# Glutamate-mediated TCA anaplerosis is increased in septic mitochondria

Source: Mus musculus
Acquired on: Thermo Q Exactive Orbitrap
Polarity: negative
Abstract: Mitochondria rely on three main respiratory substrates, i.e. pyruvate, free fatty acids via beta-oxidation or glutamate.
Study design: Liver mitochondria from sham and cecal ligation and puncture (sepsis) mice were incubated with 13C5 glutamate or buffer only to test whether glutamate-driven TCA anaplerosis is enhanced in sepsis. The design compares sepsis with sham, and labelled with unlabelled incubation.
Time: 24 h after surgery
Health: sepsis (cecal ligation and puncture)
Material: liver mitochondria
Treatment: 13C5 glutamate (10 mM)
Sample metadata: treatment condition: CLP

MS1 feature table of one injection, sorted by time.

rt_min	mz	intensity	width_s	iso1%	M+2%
32.25	359.221	5.9e5	5	-	-
32.25	723.578	2.8e5	7	49	-
32.25	978.559	2.5e5	10	41	-
32.25	555.443	2.2e5	5	-	-
32.26	473.284	3.1e6	5	29	6
32.26	820.547	3.3e5	7	63	-
32.27	1043.600	1.2e6	20	62	22
32.27	796.547	6.1e5	9	44	-
32.27	297.244	5.4e5	7	26	-
32.28	465.306	2.0e6	10	-	-
32.30	500.262	3.3e5	15	-	-
32.31	612.332	4.0e5	24	31	-
32.31	553.314	3.0e5	28	-	-
32.31	773.679	2.2e5	8	-	-
32.33	466.309	5.9e5	9	18	-
32.33	125.097	5.5e5	8	-	-
32.33	873.747	4.9e5	8	54	20
32.34	254.250	3.2e6	7	18	-
32.34	1019.601	1.2e6	21	63	20
32.34	500.299	3.8e5	8	-	-
32.34	588.332	3.4e5	19	-	-
32.34	759.664	2.1e5	7	52	-
32.35	835.531	6.3e5	48	-	-
32.35	995.602	6.2e5	22	-	-
32.36	578.367	3.2e5	12	-	-
32.36	708.349	2.6e5	33	-	-
32.37	265.218	8.4e5	7	-	-
32.37	528.311	8.4e5	27	35	-
32.37	578.328	3.3e5	7	-	-
32.37	629.356	2.6e5	24	-	-
32.38	552.311	9.6e5	28	-	-
32.38	996.605	3.5e5	18	-	-
32.38	836.534	3.3e5	44	-	-
32.39	383.176	9.7e5	8	16	-
32.39	327.234	7.1e5	28	-	-
32.39	323.154	5.7e5	7	-	-
32.40	141.017	3.1e6	5	-	-
32.43	578.323	4.8e5	29	-	-
32.43	500.262	2.8e5	16	-	-
32.44	253.218	1.6e6	3	-	-
32.45	564.332	1.0e6	36	-	-
32.46	387.276	2.0e6	7	22	-
32.46	171.103	5.5e5	14	-	-
32.47	504.311	4.2e6	36	30	-
32.47	660.350	7.1e5	49	-	-
32.47	489.279	2.8e5	6	23	-
32.48	255.234	5.4e6	6	-	-
32.48	487.413	3.2e5	11	37	-
32.48	346.287	2.8e5	13	-	-
32.49	299.260	1.1e6	9	19	-
32.51	141.017	3.3e6	3	-	-
32.51	565.336	3.0e5	35	-	-
32.51	606.378	2.7e5	34	-	-
32.51	598.517	2.3e5	29	-	-
32.52	411.276	4.0e5	10	26	-
32.52	280.237	2.7e5	37	-	-
32.53	481.333	3.5e5	7	-	-
32.54	581.480	2.7e5	6	35	-
32.55	508.447	4.0e5	9	-	-
32.55	578.372	3.3e5	12	-	-
32.55	661.353	2.7e5	38	-	-
32.56	585.493	6.2e5	12	-	-
32.56	599.509	5.4e5	12	-	-
32.56	820.547	4.9e5	9	44	-
32.56	700.581	4.8e5	12	22	-
32.56	796.547	4.6e5	9	52	-
32.57	772.548	1.4e6	10	-	-
32.58	469.403	2.1e5	7	43	-
32.59	507.443	1.1e6	9	-	-
32.59	699.578	8.7e5	12	-	-
32.59	554.303	3.1e5	41	-	-
32.59	657.532	3.1e5	11	-	-
32.61	335.221	1.4e6	10	-	-
32.61	600.513	2.3e5	10	-	-
32.61	475.344	2.3e5	6	-	-
32.62	773.551	6.2e5	10	-	-
32.62	586.497	2.3e5	13	-	-
32.62	413.376	2.2e5	12	-	-
32.63	253.226	6.3e5	4	-	-
32.63	594.343	2.5e5	32	-	-
32.64	336.224	2.9e5	10	-	-
32.65	367.359	3.7e5	50	-	-
32.65	255.222	2.8e5	10	-	-
32.65	651.605	2.5e5	5	44	-
32.66	457.402	1.0e6	8	29	-
32.71	464.333	3.8e5	130	-	-
32.72	241.218	3.2e6	11	17	-
32.74	355.297	6.1e5	10	21	-
32.75	296.268	2.6e5	14	-	-
32.75	578.372	2.4e5	6	-	-
32.75	332.272	2.3e5	17	-	-
32.78	295.265	1.2e6	14	-	-
32.78	529.464	4.4e5	27	-	-
32.78	346.287	3.6e5	9	-	-
32.78	604.463	2.6e5	12	-	-
32.78	792.573	2.5e5	131	-	-
32.78	507.382	2.4e5	28	-	-
32.79	505.376	4.8e6	146	-	-
32.79	463.329	1.6e6	149	-	-
32.79	578.367	2.1e5	3	-	-
32.80	445.355	1.5e6	30	21	6
32.81	605.465	2.4e5	16	35	-
32.83	605.407	3.2e5	12	41	-
32.84	462.335	4.2e5	7	23	-
32.84	775.454	2.4e5	10	54	-
32.85	159.103	3.4e6	23	-	-
32.85	402.314	1.4e6	5	26	-
32.85	369.277	6.6e5	6	20	-
32.85	821.114	2.5e5	109	-	-
32.87	775.598	2.9e5	7	-	-
32.88	730.552	2.4e5	6	-	-
32.88	283.234	2.3e5	3	-	-
32.89	412.212	2.4e5	7	-	-
32.89	487.344	2.1e5	11	-	-
32.89	659.508	1.5e6	11	47	11
32.89	773.592	1.4e6	10	54	-
32.89	894.560	7.2e5	7	70	20
32.89	1029.790	2.2e5	7	67	-
32.90	846.562	3.8e6	7	54	17
32.90	409.237	3.5e6	9	27	3
32.90	283.244	3.0e6	7	22	4
32.90	673.523	1.2e6	10	56	11
32.90	363.210	1.2e6	9	27	-
32.90	72.833	8.2e5	6	-	-
32.90	870.561	5.6e5	6	51	16
32.90	81.810	5.5e5	7	-	-
32.90	731.546	5.3e5	10	-	-
32.90	72.832	4.0e5	6	-	-
32.90	808.510	3.1e5	59	-	-
32.91	677.455	1.3e6	6	50	11
32.91	328.247	4.1e5	7	-	-
32.91	72.944	3.7e5	6	-	-
32.91	325.275	3.5e5	8	25	32
32.91	724.517	2.6e5	94	-	-
32.91	325.515	2.6e5	4	-	-
32.91	328.964	2.2e5	7	-	-
32.92	87.045	3.7e6	15	-	-
32.93	328.228	5.2e5	9	-	-
32.93	365.208	3.9e5	10	34	-
32.93	732.549	2.9e5	9	-	-
32.93	395.221	2.1e5	9	-	-
32.94	727.455	2.4e5	11	-	-
32.95	387.276	1.7e6	8	23	-
32.95	655.496	4.0e5	8	36	-
32.95	838.557	3.5e5	177	-	-
32.95	845.586	2.6e5	24	-	-
32.96	358.284	3.3e5	16	-	-
32.98	487.413	4.2e5	10	36	-
32.99	297.281	4.6e5	13	25	-
32.99	526.460	2.3e5	11	42	-
33.00	323.221	2.7e5	8	-	-
33.00	894.151	2.2e5	106	-	-
33.01	255.234	5.3e6	3	-	-
33.01	357.281	1.3e6	15	-	-
33.01	861.546	1.3e6	49	-	-
33.02	862.593	3.9e5	73	-	-
33.05	697.439	2.3e5	121	-	-
33.06	336.328	2.6e5	7	29	-
33.08	311.296	1.1e6	16	23	-
33.09	457.402	5.2e5	7	35	-
33.10	844.582	3.0e5	49	-	-
33.10	869.606	2.2e5	44	-	-
33.11	862.549	6.0e5	48	-	-
33.12	309.223	8.3e5	7	24	-
33.12	439.245	5.4e5	6	25	-
33.12	631.474	2.1e5	6	-	-
33.13	415.250	5.0e5	6	26	-
33.13	447.276	2.6e5	7	-	-
33.13	413.376	2.5e5	10	-	-
33.14	705.509	3.1e6	6	48	13
33.14	437.248	1.6e6	7	25	-
33.14	303.222	7.9e5	9	27	-
33.14	396.219	5.0e5	13	29	-
33.15	159.103	3.2e6	21	-	-
33.15	649.524	8.4e5	10	47	-
33.15	75.810	4.3e5	7	-	-
33.15	339.210	4.0e5	7	26	40
33.16	629.456	9.3e5	6	47	8
33.16	301.218	4.2e5	7	26	52
33.17	822.562	2.2e6	9	51	-
33.17	304.228	4.2e5	9	-	-
33.17	870.561	3.7e5	6	51	25
33.18	385.237	3.7e6	8	24	-
33.18	681.510	2.4e6	8	45	11
33.18	749.593	1.4e6	10	57	13
33.18	635.508	1.2e6	8	40	11
33.18	259.244	5.3e5	8	27	-
33.18	653.406	2.8e5	13	41	-
33.18	803.103	2.5e5	105	-	-
33.18	467.241	2.5e5	9	-	-
33.19	285.223	8.2e5	6	20	-
33.19	707.546	5.5e5	9	61	-
33.19	416.266	2.1e5	8	-	-
33.20	73.059	5.1e5	5	-	-
33.20	73.059	2.6e5	6	-	-
33.20	609.511	2.3e5	5	41	-
33.20	698.513	2.2e5	6	-	-
33.21	389.247	5.1e6	10	24	32
33.21	399.276	1.2e6	6	23	-
33.21	723.516	1.1e6	202	-	-
33.21	303.219	3.5e5	9	-	-
33.21	441.323	3.1e5	6	-	-
33.21	789.611	2.4e5	113	-	-
33.21	513.381	2.3e5	6	-	-
33.21	386.268	2.1e5	5	-	-
33.22	280.159	1.0e6	41	-	-
33.22	767.541	2.4e5	8	-	-
33.22	738.507	2.3e5	10	-	-
33.23	762.583	8.6e5	185	-	-
33.23	773.532	4.8e5	69	-	-
33.23	694.482	4.1e5	200	-	-
33.25	100.934	3.1e5	15	-	-
33.26	605.456	5.9e5	6	57	-
33.26	392.248	3.5e5	10	-	-
33.26	893.151	2.6e5	85	-	-
33.26	130.944	2.4e5	21	-	-
33.27	583.474	3.2e6	6	46	10
33.27	747.517	2.1e6	43	45	-
33.27	279.222	1.7e6	7	30	-
33.27	279.220	8.0e5	9	-	-
33.27	740.523	3.1e5	101	-	-
33.28	279.225	4.4e6	5	23	-
33.28	115.921	1.2e6	16	-	-
33.28	527.299	6.7e5	49	-	-
33.28	764.522	5.1e5	92	57	-
33.28	353.343	3.1e5	3	-	-
33.28	863.595	2.7e5	28	-	-
33.28	774.535	2.4e5	54	-	-
33.29	279.246	8.5e5	7	-	-
33.29	277.879	5.3e5	8	-	-
33.29	720.497	4.0e5	81	-	-
33.29	95.952	3.7e5	23	-	-
33.29	982.795	2.5e5	9	-	-
33.30	810.526	4.3e6	60	48	-
33.30	798.563	3.6e6	8	49	14
33.30	722.512	2.5e6	200	-	-
33.30	786.527	1.9e6	68	49	-
33.30	625.524	1.6e6	11	-	-
33.30	846.562	8.8e5	7	47	-
33.30	70.393	5.6e5	7	-	-
33.30	280.599	4.7e5	6	-	-
33.30	746.512	3.4e5	49	-	-
33.30	70.392	2.9e5	6	-	-
33.30	863.553	2.3e5	35	-	-
33.30	70.504	2.2e5	6	-	-
33.30	325.239	2.2e5	9	-	-
33.30	333.206	2.2e5	14	-	-
33.31	503.298	8.6e5	26	27	-
33.31	825.581	5.9e5	22	26	-
33.31	766.538	4.5e5	60	-	-
33.31	347.221	3.8e5	11	26	-
33.31	848.577	3.6e5	7	53	-
33.31	280.223	2.4e5	6	-	-
33.31	803.569	2.2e5	9	-	-
33.32	87.045	3.9e6	70	-	-
33.32	581.456	3.4e6	8	38	8
33.32	280.245	8.8e5	7	-	-
33.32	280.597	5.4e5	9	-	-
33.32	282.241	5.1e5	8	-	-
33.32	315.210	4.7e5	10	-	-
33.32	481.332	4.3e5	17	-	-
33.32	99.926	3.0e5	11	-	-
33.32	317.207	2.6e5	7	-	-
33.32	721.500	2.1e5	54	-	-
33.33	159.103	3.1e6	8	-	-
33.33	526.295	2.2e6	51	-	-
33.33	683.547	9.9e5	11	41	-
33.33	626.527	6.6e5	11	-	-
33.33	438.360	3.1e5	10	-	-
33.33	295.229	2.7e5	9	-	-
33.33	112.972	2.6e5	14	-	-
33.33	749.524	2.4e5	21	-	-
33.33	117.019	2.4e5	29	-	-
33.34	502.295	3.0e6	28	-	-
33.34	725.593	2.9e6	11	51	10
33.34	611.508	2.3e6	11	39	7
33.34	1036.785	5.4e5	7	79	-
33.34	981.793	4.9e5	7	-	-
33.34	89.025	4.2e5	46	-	-
33.34	935.655	3.6e5	6	42	-
33.34	364.211	2.9e5	12	-	-
33.34	1039.803	2.7e5	9	36	-
33.34	655.422	1.0e6	9	47	-
33.34	742.539	3.0e5	41	42	-
33.35	812.532	5.5e5	57	-	-
33.35	279.281	2.6e5	6	-	-
33.36	824.578	1.1e6	41	-	-
33.36	443.240	4.6e5	14	-	-
33.36	820.748	4.3e5	11	51	-
33.38	677.620	8.6e5	7	47	-
33.39	279.214	3.2e5	6	-	-
33.39	508.351	2.4e5	17	-	-
33.40	433.358	3.0e5	10	28	30
33.41	210.150	1.6e6	64	-	-
33.41	457.402	1.4e6	18	29	-
33.41	103.040	1.4e6	41	-	-
33.41	112.052	4.6e5	77	-	-
33.42	915.525	1.8e6	5	58	17
33.42	699.290	2.4e5	7	-	-
33.44	255.234	5.3e6	18	-	-
33.44	526.460	3.9e5	10	39	-
33.44	671.268	3.8e5	7	39	33
33.44	681.296	2.6e5	9	32	-
33.45	698.286	6.9e5	7	-	-
33.45	597.578	3.2e5	19	-	-
33.46	77.260	3.1e5	8	-	-
33.47	355.297	2.2e6	8	23	-
33.47	590.447	2.8e5	12	45	-
33.48	443.387	4.6e5	13	-	-
33.48	464.334	3.5e5	28	-	-
33.50	761.580	1.8e6	185	-	-
33.50	681.510	3.6e5	6	54	-
33.50	788.542	2.2e5	24	-	-
33.52	461.292	4.4e6	8	29	4
33.52	309.223	5.1e5	9	18	-
33.52	437.248	3.9e5	8	28	35
33.52	299.271	3.0e5	17	-	-
33.53	415.250	3.4e5	7	28	-
33.54	628.363	8.4e5	55	-	-
33.55	346.287	3.6e5	11	-	-
33.56	281.241	4.6e5	4	-	-
33.56	601.537	2.9e5	27	-	-
33.57	445.355	1.5e6	28	24	-
33.57	596.575	7.6e5	20	-	-
33.57	403.308	5.1e5	30	-	-
33.58	506.380	1.3e6	34	-	-
33.58	554.348	1.2e6	37	-	-
33.58	868.604	3.2e5	185	-	-
33.58	629.366	3.2e5	52	-	-
33.58	507.373	3.1e5	29	32	-
33.59	604.363	3.5e6	34	32	6
33.59	844.604	4.8e5	192	-	-
33.59	788.543	2.4e5	23	-	-
33.61	437.292	1.8e6	9	25	4
33.62	600.533	7.6e5	32	-	-
33.62	285.223	2.3e5	10	-	-
33.64	339.234	2.4e5	9	24	-
33.65	298.276	3.7e5	8	20	-
33.65	333.281	3.2e5	13	34	-
33.65	528.476	2.2e5	21	-	-
33.67	345.284	2.4e6	33	-	-
33.68	455.423	4.5e5	8	27	-
33.68	358.297	2.8e5	9	33	-
33.68	845.607	2.7e5	48	28	-
33.69	529.464	4.4e5	38	-	-
33.70	405.305	3.7e6	41	22	-
33.70	389.247	4.8e5	9	25	31
33.71	349.237	2.4e5	14	32	-
33.71	763.586	2.3e5	33	-	-
33.71	800.579	2.1e5	28	-	-
33.73	491.361	2.3e5	34	-	-
33.74	555.351	3.4e5	37	-	-
33.75	159.103	4.0e6	42	-	-
33.75	158.119	7.3e5	37	-	-
33.75	480.311	6.1e5	55	-	-
33.76	393.286	2.2e5	35	-	-
33.77	583.354	2.4e5	36	-	-
33.79	332.272	4.0e5	30	-	-
33.79	479.299	3.6e5	27	-	-
33.83	331.268	2.2e6	33	-	-
33.86	478.295	1.3e6	29	-	-
33.90	459.328	3.3e5	22	-	-
33.92	660.350	3.1e5	52	-	-
33.93	255.234	4.6e6	4	-	-
33.93	439.263	2.4e5	11	-	-
33.93	123.012	2.3e5	31	-	-
33.95	463.308	1.9e6	11	28	-
33.95	506.327	2.3e5	23	-	-
33.98	452.280	1.4e6	22	-	-
33.99	581.367	1.1e6	23	20	-
34.02	284.268	4.0e6	7	-	-
34.02	337.237	3.9e5	30	20	-
34.03	580.363	3.7e6	22	-	-
34.05	337.273	2.2e5	15	-	-
34.05	296.185	2.1e5	26	-	-
34.06	113.022	1.5e6	28	-	-
34.06	241.106	1.1e6	30	11	-
34.06	99.007	3.6e5	26	-	-
34.06	200.946	3.5e5	23	-	-
34.06	453.283	3.3e5	21	-	-
34.09	447.272	1.2e6	15	26	-
34.09	181.010	7.2e5	29	-	-
34.09	275.011	2.8e5	16	-	-
34.10	235.018	3.5e5	20	-	-
34.11	365.268	3.2e6	16	21	-
34.11	329.249	2.5e6	14	21	3
34.11	96.960	1.4e6	44	-	-
34.11	185.044	5.3e5	23	-	-
34.11	411.253	3.8e5	13	-	-
34.11	662.366	2.9e5	26	47	-
34.12	526.461	3.4e5	14	29	-
34.12	282.949	3.4e5	19	-	-
34.12	357.014	2.4e5	15	-	-
34.13	323.110	2.2e5	26	-	-
34.14	303.006	9.1e5	16	-	-
34.14	317.021	8.5e5	17	-	-
34.14	251.052	3.0e5	38	-	-
34.14	487.264	2.4e5	14	-	-
34.14	342.998	2.1e5	16	-	-
34.15	246.982	4.1e5	19	-	-
